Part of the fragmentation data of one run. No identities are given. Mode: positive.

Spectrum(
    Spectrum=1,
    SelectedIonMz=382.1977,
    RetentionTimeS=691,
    m_z=[142.1148, 149.0819, 158.8937, 201.0388, 214.8820, 226.8509, 243.8385, 246.0033, 298.8395, 367.1197],
    intensity=[67, 69, 53, 54, 48, 100, 49, 60, 51, 56]
)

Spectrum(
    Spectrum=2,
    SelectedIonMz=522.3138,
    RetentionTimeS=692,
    m_z=[184.8124, 270.1978, 271.2060, 312.1828, 340.1992, 455.1186, 464.3225, 519.1212, 519.1688, 520.3481],
    intensity=[37, 100, 76, 29, 40, 32, 56, 28, 53, 59]
)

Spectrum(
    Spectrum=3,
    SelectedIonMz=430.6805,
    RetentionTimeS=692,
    m_z=[158.8962, 226.8550, 294.8239, 311.1610, 392.1497, 428.0485, 428.0931, 428.9886, 429.0717, 429.1306],
    intensity=[10, 100, 10, 10, 6, 8, 8, 6, 10, 26]
)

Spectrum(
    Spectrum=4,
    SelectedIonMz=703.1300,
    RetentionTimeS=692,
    m_z=[158.8958, 226.8553, 345.0097, 362.7747, 430.7280, 479.0545, 498.6919, 591.1280, 592.1342, 699.1929],
    intensity=[37, 100, 25, 63, 84, 43, 24, 63, 32, 28]
)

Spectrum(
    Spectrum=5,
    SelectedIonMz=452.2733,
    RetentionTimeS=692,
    m_z=[153.9953, 214.1607, 327.8046, 329.0053, 366.9823, 386.0307, 388.2388, 412.8303, 413.0872, 449.1070],
    intensity=[68, 51, 60, 64, 71, 100, 54, 52, 86, 64]
)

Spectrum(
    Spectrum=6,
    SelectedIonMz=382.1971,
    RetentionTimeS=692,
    m_z=[107.9221, 129.9999, 158.0854, 159.0988, 226.8525, 233.0215, 243.8378, 245.0242, 333.9103, 345.0109],
    intensity=[63, 49, 100, 48, 85, 42, 53, 55, 45, 44]
)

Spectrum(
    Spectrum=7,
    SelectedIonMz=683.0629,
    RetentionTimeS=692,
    m_z=[158.8989, 173.0075, 226.8569, 252.9614, 303.0125, 362.7720, 572.9166, 612.2691, 613.0804, 679.1539],
    intensity=[62, 37, 100, 50, 35, 45, 35, 67, 36, 35]
)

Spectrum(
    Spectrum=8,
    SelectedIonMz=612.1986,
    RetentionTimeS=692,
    m_z=[226.8580, 265.8403, 282.2016, 283.1446, 284.8961, 354.9179, 360.7576, 609.0826, 609.4786, 609.9293],
    intensity=[67, 41, 77, 67, 46, 100, 43, 62, 41, 46]
)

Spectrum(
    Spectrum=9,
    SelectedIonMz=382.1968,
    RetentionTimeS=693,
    m_z=[158.1562, 158.9609, 159.1622, 175.9688, 215.0664, 226.9521, 243.9410, 295.1141, 324.3386, 338.2188],
    intensity=[80, 62, 81, 75, 100, 90, 81, 65, 67, 67]
)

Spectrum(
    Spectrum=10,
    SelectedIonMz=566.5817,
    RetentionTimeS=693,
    m_z=[158.9647, 226.9521, 254.2834, 282.3118, 294.9387, 362.9278, 363.9319, 430.9113, 548.5350, 564.5887],
    intensity=[60, 74, 25, 25, 34, 73, 27, 100, 40, 21]
)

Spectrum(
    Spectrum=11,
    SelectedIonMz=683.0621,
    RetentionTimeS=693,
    m_z=[122.0939, 130.1610, 189.0526, 226.9492, 430.9087, 586.4808, 612.5200, 613.3276, 680.4103, 681.5029],
    intensity=[87, 92, 70, 82, 94, 82, 100, 78, 78, 92]
)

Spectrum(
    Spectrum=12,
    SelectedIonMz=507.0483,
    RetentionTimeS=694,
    m_z=[155.0676, 254.2855, 256.2607, 268.3023, 282.3189, 284.2938, 286.3139, 437.2309, 438.2368, 492.5480],
    intensity=[33, 65, 91, 35, 45, 100, 39, 44, 34, 83]
)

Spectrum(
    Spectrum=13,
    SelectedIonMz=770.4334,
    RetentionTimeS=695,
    m_z=[158.9001, 226.8562, 265.8513, 362.7743, 430.7347, 498.6893, 499.6892, 566.6491, 634.6086, 703.2122],
    intensity=[26, 100, 19, 25, 49, 22, 16, 46, 17, 40]
)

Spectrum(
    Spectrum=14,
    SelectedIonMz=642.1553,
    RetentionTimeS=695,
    m_z=[226.8567, 265.8578, 283.1420, 555.9581, 574.2729, 575.2762, 576.2867, 620.4210, 639.1354, 640.1439],
    intensity=[17, 14, 11, 13, 90, 58, 19, 14, 100, 49]
)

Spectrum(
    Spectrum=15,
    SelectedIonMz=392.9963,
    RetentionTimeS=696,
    m_z=[146.0130, 158.8962, 226.8555, 266.1693, 291.0326, 316.9776, 350.0313, 390.0988, 390.1956, 391.0215],
    intensity=[41, 30, 100, 33, 35, 31, 33, 60, 33, 46]
)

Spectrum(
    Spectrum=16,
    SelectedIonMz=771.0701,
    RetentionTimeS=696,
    m_z=[226.8573, 265.8527, 362.7742, 430.7291, 431.7467, 498.6857, 566.6481, 634.6044, 703.2089, 704.2161],
    intensity=[100, 20, 35, 23, 24, 42, 37, 28, 21, 30]
)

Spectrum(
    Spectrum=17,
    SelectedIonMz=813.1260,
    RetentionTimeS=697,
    m_z=[158.8986, 226.8549, 430.7273, 534.0353, 535.0423, 536.0448, 537.0490, 538.0482, 810.2049, 811.1967],
    intensity=[4, 9, 6, 49, 100, 43, 5, 5, 5, 5]
)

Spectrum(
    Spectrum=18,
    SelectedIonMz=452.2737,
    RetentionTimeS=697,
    m_z=[177.9326, 228.1726, 228.8523, 242.1895, 256.1559, 276.8834, 279.1494, 425.0575, 449.0135, 450.0364],
    intensity=[57, 85, 58, 66, 67, 58, 61, 58, 100, 62]
)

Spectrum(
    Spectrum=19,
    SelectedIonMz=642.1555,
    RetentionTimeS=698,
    m_z=[136.0538, 265.8590, 283.1430, 346.0956, 574.2697, 575.2731, 639.1345, 640.1362, 640.3162, 642.1566],
    intensity=[43, 14, 14, 11, 83, 37, 100, 49, 14, 16]
)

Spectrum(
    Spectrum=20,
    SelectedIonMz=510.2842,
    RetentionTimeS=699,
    m_z=[254.1756, 256.1519, 258.1692, 282.1957, 492.3420, 493.3432, 507.1064, 507.5906, 508.1085, 508.3303],
    intensity=[10, 7, 4, 10, 6, 5, 6, 3, 4, 100]
)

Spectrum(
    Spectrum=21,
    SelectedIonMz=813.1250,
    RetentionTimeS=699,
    m_z=[226.8527, 462.0381, 469.7278, 507.0596, 508.0587, 534.0358, 535.0420, 536.0441, 537.0436, 810.1878],
    intensity=[8, 4, 4, 7, 6, 44, 100, 42, 16, 4]
)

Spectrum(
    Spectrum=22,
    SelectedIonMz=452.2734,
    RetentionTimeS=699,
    m_z=[197.0501, 214.1655, 216.8294, 226.1542, 226.8549, 228.1785, 289.0360, 389.4405, 450.0063, 450.5472],
    intensity=[85, 85, 78, 89, 85, 95, 91, 96, 100, 80]
)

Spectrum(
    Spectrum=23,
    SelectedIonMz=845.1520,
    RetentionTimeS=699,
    m_z=[226.8555, 278.9681, 362.7756, 430.7308, 562.1105, 575.2797, 733.1741, 785.2573, 842.2947, 843.3159],
    intensity=[100, 51, 33, 44, 38, 38, 56, 44, 36, 48]
)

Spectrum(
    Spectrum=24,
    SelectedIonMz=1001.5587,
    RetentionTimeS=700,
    m_z=[158.8976, 226.8597, 453.7077, 494.3538, 494.4273, 495.3525, 498.6903, 510.3507, 634.5899, 928.5614],
    intensity=[14, 10, 7, 100, 8, 46, 9, 7, 9, 9]
)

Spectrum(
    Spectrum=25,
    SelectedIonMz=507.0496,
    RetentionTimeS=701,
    m_z=[254.1764, 256.1531, 258.1721, 282.1927, 284.1711, 436.9915, 437.0513, 441.1057, 492.3371, 504.2930],
    intensity=[65, 100, 37, 66, 52, 22, 57, 26, 33, 25]
)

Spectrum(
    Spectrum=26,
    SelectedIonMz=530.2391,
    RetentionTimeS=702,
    m_z=[73.9557, 158.8324, 187.9466, 226.7555, 312.0574, 324.7858, 362.8561, 526.8467, 527.9794, 528.0840],
    intensity=[20, 46, 19, 100, 24, 27, 23, 36, 23, 35]
)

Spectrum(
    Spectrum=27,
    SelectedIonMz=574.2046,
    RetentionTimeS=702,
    m_z=[222.0248, 226.7557, 250.7757, 294.6883, 348.8903, 530.0751, 531.0739, 532.0706, 536.1210, 571.0247],
    intensity=[23, 42, 30, 24, 27, 100, 58, 51, 43, 26]
)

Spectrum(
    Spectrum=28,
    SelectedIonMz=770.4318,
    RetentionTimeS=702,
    m_z=[158.8282, 226.7579, 498.4795, 537.4531, 566.4042, 634.3259, 702.9133, 703.9065, 766.8643, 768.8748],
    intensity=[27, 100, 26, 10, 21, 16, 32, 20, 18, 11]
)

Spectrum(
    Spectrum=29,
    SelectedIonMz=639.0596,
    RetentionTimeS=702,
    m_z=[170.9362, 311.0307, 472.8008, 552.7850, 568.8242, 574.0164, 635.8954, 636.0887, 636.8606, 636.9598],
    intensity=[71, 100, 73, 65, 73, 67, 64, 79, 64, 78]
)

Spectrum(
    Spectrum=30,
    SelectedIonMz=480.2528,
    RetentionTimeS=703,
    m_z=[158.8961, 228.1316, 243.8370, 366.7770, 393.9903, 413.0766, 441.1049, 464.3088, 477.0690, 478.0716],
    intensity=[64, 62, 58, 67, 59, 65, 85, 62, 100, 72]
)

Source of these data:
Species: Cyanobacteria
Acquired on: maXis
Preparation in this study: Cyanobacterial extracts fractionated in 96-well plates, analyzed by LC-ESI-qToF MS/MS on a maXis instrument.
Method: LC-ESI-qToF MS/MS, maXis
Project: Cyanobacteria
